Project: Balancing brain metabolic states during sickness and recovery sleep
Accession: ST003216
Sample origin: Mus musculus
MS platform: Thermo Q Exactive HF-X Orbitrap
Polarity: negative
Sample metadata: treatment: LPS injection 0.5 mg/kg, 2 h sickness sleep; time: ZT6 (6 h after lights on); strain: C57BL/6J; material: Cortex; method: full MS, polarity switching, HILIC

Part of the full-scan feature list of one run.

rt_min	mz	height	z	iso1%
2.91	94.0046	3.5e5	-	-
2.91	109.0518	3.3e5	-	-
2.91	152.0464	3.3e5	-	-
2.91	203.0939	3.3e5	-	-
2.91	150.0308	3.2e5	-	-
2.91	106.0437	3.1e5	-	-
2.91	119.0249	3.1e5	-	-
2.91	110.0246	3.1e5	-	-
2.91	123.0199	3.1e5	-	-
2.91	139.0512	3.1e5	-	-
2.91	94.0410	3.0e5	-	-
2.91	191.0575	3.0e5	-	-
2.91	100.9992	3.0e5	-	-
2.91	98.0359	2.9e5	-	-
2.91	94.0298	2.9e5	-	-
2.91	143.0362	2.8e5	-	-
2.91	179.0937	2.8e5	-	-
2.91	275.1686	2.8e5	-	-
2.91	170.0471	2.7e5	-	-
2.91	189.0894	2.7e5	-	-
2.93	121.0406	3.0e6	-	-
2.93	159.0675	2.4e6	1	7
2.93	150.0672	2.0e6	-	-
2.93	111.0563	1.9e6	-	-
2.93	138.0672	1.9e6	-	-
2.93	110.0359	1.7e6	-	-
2.93	208.0648	1.4e6	-	-
2.93	198.0784	1.3e6	-	-
2.93	76.9880	1.3e6	-	-
2.93	104.0254	1.2e6	-	-
2.93	174.0784	8.6e5	-	-
2.93	149.0467	7.6e5	-	-
2.93	216.0890	6.6e5	-	-
2.93	204.0890	5.0e5	-	-
2.93	165.0781	5.0e5	-	-
2.93	164.0828	4.4e5	-	-
2.93	110.0440	4.3e5	-	-
2.93	80.0254	4.1e5	-	-
2.93	191.0938	3.9e5	-	-
2.93	67.0301	3.3e5	-	-
2.93	166.0620	3.3e5	-	-
2.93	151.0624	3.2e5	-	-
2.93	136.9913	3.0e5	-	-
2.93	252.1002	3.0e5	-	-
2.93	119.0359	2.9e5	-	-
2.93	266.1160	2.7e5	-	-
2.95	87.0086	3.0e6	-	-
2.95	110.9757	2.9e6	-	-
2.95	110.9579	1.7e6	-	-
2.95	435.2516	1.5e6	-	-
2.95	582.3417	1.1e6	1	30
2.95	194.0492	1.0e6	-	-
2.95	226.1086	8.9e5	-	-
2.95	452.2785	8.6e5	-	-
2.95	261.1344	7.8e5	-	-
2.95	308.1632	7.6e5	-	-
2.95	71.0137	7.5e5	-	-
2.95	213.0408	5.4e5	-	-
2.95	239.1400	5.0e5	-	-
2.95	584.3574	4.7e5	-	-
2.95	273.0914	4.3e5	-	-
2.95	251.1045	3.4e5	-	-
2.97	115.0400	3.7e6	-	-
2.97	122.0440	3.6e6	1	5
2.97	176.0386	3.4e6	1	6
2.97	556.3259	2.8e6	1	31
2.97	180.0336	2.3e6	-	-
2.97	409.2361	2.3e6	-	-
2.97	111.0087	2.1e6	-	-
2.97	143.0349	2.1e6	-	-
2.97	111.0199	1.9e6	-	-
2.97	134.0471	1.8e6	-	-
2.97	191.0826	1.8e6	1	11
2.97	217.1193	1.8e6	-	-
2.97	129.0556	1.8e6	-	-
2.97	137.0355	1.7e6	-	-
2.97	99.0087	1.4e6	-	-
2.97	104.0434	1.4e6	-	-
2.97	227.2016	1.2e6	1	16
2.97	103.0036	9.7e5	-	-
2.97	170.0822	9.4e5	-	-
2.97	143.0713	8.4e5	-	-
2.97	160.0622	8.4e5	-	-
2.97	359.0304	8.0e5	-	-
2.97	133.0869	7.7e5	-	-
2.97	188.0569	7.7e5	-	-
2.97	469.1005	7.1e5	-	-
2.97	220.0648	6.9e5	-	-
2.97	122.0723	6.6e5	-	-
2.97	494.3255	6.5e5	-	-
2.97	233.1030	6.4e5	-	-
2.97	131.0349	6.3e5	-	-
2.97	159.1026	5.2e5	-	-
2.97	329.0196	5.1e5	-	-
2.97	165.0556	5.1e5	-	-
2.97	253.2172	4.5e5	-	-
2.97	99.0451	4.3e5	-	-
2.97	156.0301	4.3e5	-	-
2.97	215.1040	4.2e5	-	-
2.97	215.0926	4.2e5	-	-
2.97	201.1245	4.2e5	-	-
2.97	187.0979	4.1e5	-	-
2.97	316.1400	3.9e5	-	-
2.97	185.0454	3.7e5	-	-
2.97	201.0777	3.6e5	-	-
2.97	278.1153	3.5e5	-	-
2.97	112.0403	3.4e5	-	-
2.97	231.1350	3.4e5	-	-
2.97	145.0142	3.3e5	-	-
2.97	158.0822	3.2e5	-	-
2.97	127.0399	3.2e5	-	-
2.97	114.0559	3.0e5	-	-
2.97	97.0294	2.9e5	-	-
2.97	342.1669	2.8e5	-	-
2.99	138.0196	3.0e6	-	-
2.99	130.0508	2.9e6	-	-
2.99	241.0831	7.6e5	-	-
2.99	151.0512	7.5e5	-	-
2.99	88.0404	5.3e5	-	-
2.99	189.0339	5.2e5	-	-
2.99	103.9989	3.4e5	-	-
3.01	378.2414	1.6e6	1	21
3.01	432.1809	6.6e5	-	-
3.01	376.2258	4.0e5	-	-
3.01	917.4810	3.2e5	2	107
3.01	281.0990	2.9e5	-	-
3.02	101.0607	4.3e6	-	-
3.02	129.0920	2.4e6	-	-
3.06	96.9773	4.6e5	-	-
3.08	87.0452	3.5e6	-	-
3.08	129.0920	2.3e6	-	-
3.08	91.0300	4.5e5	-	-
3.12	101.0607	4.3e6	-	-
3.14	157.1232	3.9e6	-	-
3.17	89.0309	4.2e6	-	-
3.17	181.0505	3.7e5	-	-
3.17	146.0821	2.7e5	-	-
3.17	168.0136	2.7e5	-	-
3.19	187.0418	1.8e6	-	-
3.23	107.0362	4.9e5	-	-
3.25	138.0195	3.1e6	-	-
3.25	132.0565	3.5e5	-	-
3.25	82.0410	3.1e5	-	-
3.27	115.0763	4.5e6	-	-
3.27	143.1076	3.0e6	-	-
3.29	121.0293	3.8e6	-	-
3.29	103.0400	1.7e6	-	-
3.29	241.2172	3.7e5	-	-
3.29	309.1125	3.5e5	-	-
3.31	76.9700	5.8e5	-	-
3.31	91.0306	2.8e5	-	-
3.34	115.0763	4.3e6	-	-
3.36	157.1232	4.2e6	-	-
3.36	121.0293	4.0e6	-	-
3.36	111.0198	3.5e6	-	-
3.36	143.1076	3.0e6	-	-
3.36	166.0512	3.5e5	-	-
3.36	353.1452	3.3e5	-	-
3.40	121.0293	3.9e6	-	-
3.40	87.0452	3.2e6	-	-
3.40	290.0630	4.2e5	-	-
3.42	236.0047	7.0e5	-	-
3.47	273.0761	8.8e5	-	-
3.55	92.0319	5.0e5	-	-
3.61	179.0559	9.9e5	-	-
3.62	87.0088	4.2e6	-	-
3.62	186.0454	3.8e6	1	9
3.62	89.2695	1.4e6	-	-
3.62	88.7801	1.4e6	-	-
3.62	263.0407	3.0e5	-	-
3.62	115.0206	2.9e5	-	-
3.62	142.0507	2.7e5	-	-
3.64	289.0372	5.0e5	-	-
3.64	377.0404	3.0e5	-	-
3.66	134.0470	2.1e6	-	-
3.66	109.0406	1.8e6	-	-
3.66	107.0362	1.1e6	-	-
3.66	171.1025	4.7e5	-	-
3.66	122.0358	2.9e5	-	-
3.66	157.0509	2.7e5	-	-
3.68	121.0293	3.6e6	-	-
3.68	178.0178	1.1e6	-	-
3.68	160.0613	8.5e5	-	-
3.68	270.9753	4.4e5	-	-
3.70	181.0505	4.5e6	1	10
3.70	288.9859	4.1e5	-	-
3.72	83.0250	1.9e6	-	-
3.72	82.0297	3.9e5	-	-
3.72	135.0450	3.7e5	-	-
3.72	223.1186	3.1e5	-	-
3.74	134.0470	4.0e6	-	-
3.76	119.0347	3.1e5	-	-
3.77	103.0399	1.7e6	-	-
3.79	145.0518	3.9e5	-	-
3.81	83.0250	1.3e6	-	-
3.81	82.0410	5.8e5	-	-
3.81	136.0514	3.2e5	-	-
3.83	115.0763	4.4e6	-	-
3.83	121.0293	3.9e6	-	-
3.83	138.0195	3.3e6	-	-
3.83	89.0310	1.2e6	-	-
3.85	103.0400	2.5e6	-	-
3.85	125.0242	4.4e5	-	-
3.85	198.9542	3.2e5	-	-
3.87	143.1076	3.2e6	-	-
3.87	84.0090	1.2e6	-	-
3.87	85.0295	1.1e6	-	-
3.89	138.0195	3.4e6	-	-
3.89	101.0243	6.5e5	-	-
3.91	87.0451	3.6e6	-	-
3.91	76.9700	5.4e5	-	-
3.92	96.9695	1.3e6	-	-
3.92	239.0438	9.5e5	1	9
3.92	136.0514	3.1e5	-	-
3.94	93.0344	3.8e6	-	-
3.94	129.0920	2.3e6	-	-
3.96	417.1167	3.9e5	-	-
3.98	134.0340	5.7e5	-	-
3.98	119.0348	4.6e5	-	-
4.00	169.0175	2.0e6	1	6
4.00	91.0300	7.1e5	-	-
4.00	130.0409	3.7e5	-	-
4.00	145.0519	3.6e5	-	-
4.00	163.0625	3.1e5	-	-
4.02	169.0175	2.0e6	-	-
4.02	166.9935	1.1e6	-	-
4.04	106.0409	4.3e6	1	7
4.04	134.0594	8.6e5	-	-
4.06	107.0362	1.3e6	1	5
4.06	92.0253	6.1e5	-	-
4.07	101.0607	4.5e6	-	-
4.07	191.0196	4.2e6	-	-
4.07	129.0192	4.1e6	-	-
4.07	121.0294	4.0e6	-	-
4.07	541.1720	2.2e6	1	21
4.07	135.0441	1.9e6	1	6
4.07	288.0713	5.4e5	1	16
4.07	540.1757	5.2e5	-	-
4.07	637.1603	3.5e5	1	34
4.09	533.1863	3.3e6	1	20
4.09	143.1076	3.2e6	-	-
4.09	477.1772	1.2e6	-	-
4.09	448.0404	7.6e5	-	-
4.09	312.0948	2.7e5	-	-
4.15	101.0607	4.4e6	-	-
4.15	87.0451	3.6e6	-	-
4.15	152.0021	6.3e5	-	-
4.15	134.0588	6.1e5	-	-
4.15	466.1020	5.7e5	1	22
4.17	129.0192	4.5e6	-	-
4.17	93.0345	3.7e6	-	-
4.17	91.0300	3.0e5	-	-
4.19	121.0294	4.2e6	-	-
4.19	107.0362	8.7e5	-	-
4.21	134.0347	4.6e5	-	-
4.21	134.0506	4.1e5	-	-
4.22	166.9935	1.2e6	-	-
4.26	112.9854	8.1e5	-	-
4.26	111.0086	5.2e5	-	-
4.26	372.9704	3.8e5	-	-
4.28	112.0515	1.8e6	-	-
4.30	135.0661	1.7e6	-	-
4.32	294.9931	5.2e5	-	-
4.32	116.0352	3.4e5	-	-
4.34	112.9856	8.5e5	-	-
4.36	143.1076	3.1e6	-	-
4.36	285.0743	9.0e5	1	11
4.36	235.0393	5.0e5	-	-
4.36	105.0556	5.0e5	-	-
4.38	112.0515	2.3e6	1	4
4.38	315.0849	8.0e5	-	-
4.43	129.0920	2.5e6	-	-
4.43	112.9855	8.3e5	-	-
4.43	76.9700	5.8e5	-	-
4.43	96.9773	4.6e5	-	-
4.45	109.0406	1.8e6	-	-
4.45	83.0250	1.8e6	-	-
4.45	84.0090	1.2e6	-	-
4.45	107.0362	1.2e6	-	-
4.45	82.0410	8.4e5	-	-
4.45	123.0563	8.0e5	-	-
4.45	92.0253	7.2e5	-	-
4.45	145.0519	6.5e5	-	-
4.45	163.0625	5.8e5	-	-
4.45	136.0514	5.3e5	-	-
4.45	111.0563	4.9e5	-	-
4.45	133.0519	4.6e5	-	-
4.45	110.0358	4.6e5	-	-
4.45	148.0515	4.5e5	-	-
4.45	122.0358	4.5e5	-	-
4.45	150.0671	4.1e5	-	-
4.45	81.0457	4.0e5	-	-
4.45	134.0360	3.8e5	-	-
4.45	138.0671	3.7e5	-	-
4.45	97.0406	3.3e5	-	-
4.45	147.0297	2.7e5	-	-
4.47	91.0301	1.1e6	-	-
4.47	132.0566	9.9e5	-	-
4.47	120.0566	7.2e5	-	-
4.47	121.0518	5.2e5	-	-
4.47	107.0443	5.1e5	-	-
4.47	130.0409	5.1e5	-	-
4.47	105.0457	4.5e5	-	-
4.47	72.9930	3.3e5	-	-
4.47	186.0784	3.0e5	-	-
4.47	157.0515	2.9e5	-	-
4.47	147.0675	2.9e5	-	-
4.47	118.0409	2.8e5	-	-
4.53	155.0097	3.4e5	-	-
4.55	73.0294	2.1e6	1	5
4.55	238.0435	2.9e5	-	-
4.56	121.0294	4.0e6	-	-
4.56	143.1076	3.3e6	-	-
4.56	129.0920	2.3e6	-	-
4.56	85.0294	1.9e6	-	-
4.56	84.0090	1.1e6	-	-
4.56	71.0138	8.6e5	-	-
4.56	135.0532	5.7e5	-	-
4.56	335.0790	5.4e5	-	-
4.56	94.9900	3.6e5	-	-
4.58	255.2328	3.4e6	-	-
4.58	237.1244	2.4e6	-	-
4.58	239.0399	1.3e6	1	5
4.58	278.1291	1.0e6	-	-
4.58	135.0786	7.7e5	-	-
4.58	354.1397	4.0e5	-	-
4.58	177.0223	3.8e5	-	-
4.58	383.0991	3.1e5	-	-
4.60	279.1255	4.2e6	1	10
4.60	161.0625	3.9e5	-	-
4.60	123.0215	3.8e5	-	-
4.60	423.1848	3.1e5	-	-
4.62	135.0540	7.1e5	-	-
4.62	135.0692	6.6e5	-	-
4.62	117.0556	3.2e5	-	-
4.64	106.0409	4.5e6	-	-
4.64	93.0345	3.9e6	-	-
4.64	166.9935	1.7e6	1	4
4.64	83.0250	9.4e5	-	-
4.64	133.0518	3.2e5	-	-
4.66	69.0345	1.1e6	1	7
4.66	103.0400	7.5e5	-	-
4.66	253.1292	5.2e5	-	-
4.66	181.0716	3.2e5	-	-
4.66	86.0247	2.9e5	-	-
4.68	121.0294	4.1e6	-	-
4.68	143.1076	3.2e6	-	-
4.68	85.0294	2.2e6	1	6
4.68	124.9796	4.5e5	-	-
4.68	405.1241	3.3e5	-	-
4.70	134.0490	1.2e6	-	-
4.71	219.1753	2.9e6	-	-
4.71	107.0362	8.6e5	-	-
4.71	179.0560	6.1e5	-	-
4.71	135.0793	6.0e5	-	-
4.71	132.0566	5.5e5	-	-
4.71	106.9807	5.0e5	-	-
4.71	120.0566	4.6e5	-	-
4.71	121.0518	3.9e5	-	-
4.71	136.0514	3.9e5	-	-
4.71	145.0518	3.3e5	-	-
4.71	107.0443	3.2e5	-	-
4.71	105.0457	3.0e5	-	-
4.71	110.0358	3.0e5	-	-
4.71	195.0443	2.8e5	-	-
4.71	148.0515	2.8e5	-	-
4.71	118.0410	2.7e5	-	-
4.73	143.1076	3.2e6	-	-
4.73	73.0294	2.0e6	-	-
4.73	79.9573	6.4e5	-	-
4.73	135.0696	4.7e5	-	-
4.75	101.0607	4.5e6	-	-
4.75	138.0195	3.6e6	-	-
4.75	144.0301	3.7e5	-	-
4.77	76.9700	5.8e5	-	-
4.77	125.9906	3.9e5	-	-
4.79	166.9936	1.9e6	-	-
4.79	336.0791	1.1e6	1	10
4.79	135.9449	9.9e5	-	-
4.79	123.0216	5.8e5	-	-
4.79	317.0180	5.0e5	-	-
4.79	126.9955	4.6e5	1	9
4.79	125.0024	4.4e5	-	-
4.79	96.9773	4.3e5	-	-
4.79	124.9940	3.7e5	-	-
4.81	93.0345	3.6e6	-	-
4.81	107.0362	6.8e5	-	-
4.81	91.0301	6.6e5	-	-
4.81	132.0566	5.3e5	-	-
4.81	120.0566	3.7e5	-	-
4.81	387.1216	3.4e5	1	16
4.81	130.0408	3.3e5	-	-
4.81	272.9720	3.1e5	-	-
4.81	133.0518	3.0e5	-	-
4.81	148.0515	2.9e5	-	-
4.85	369.0607	3.3e6	1	12
4.85	84.0090	1.1e6	-	-
4.85	315.0027	5.2e5	-	-
4.86	129.0920	2.5e6	-	-
4.86	454.1501	5.1e5	1	18
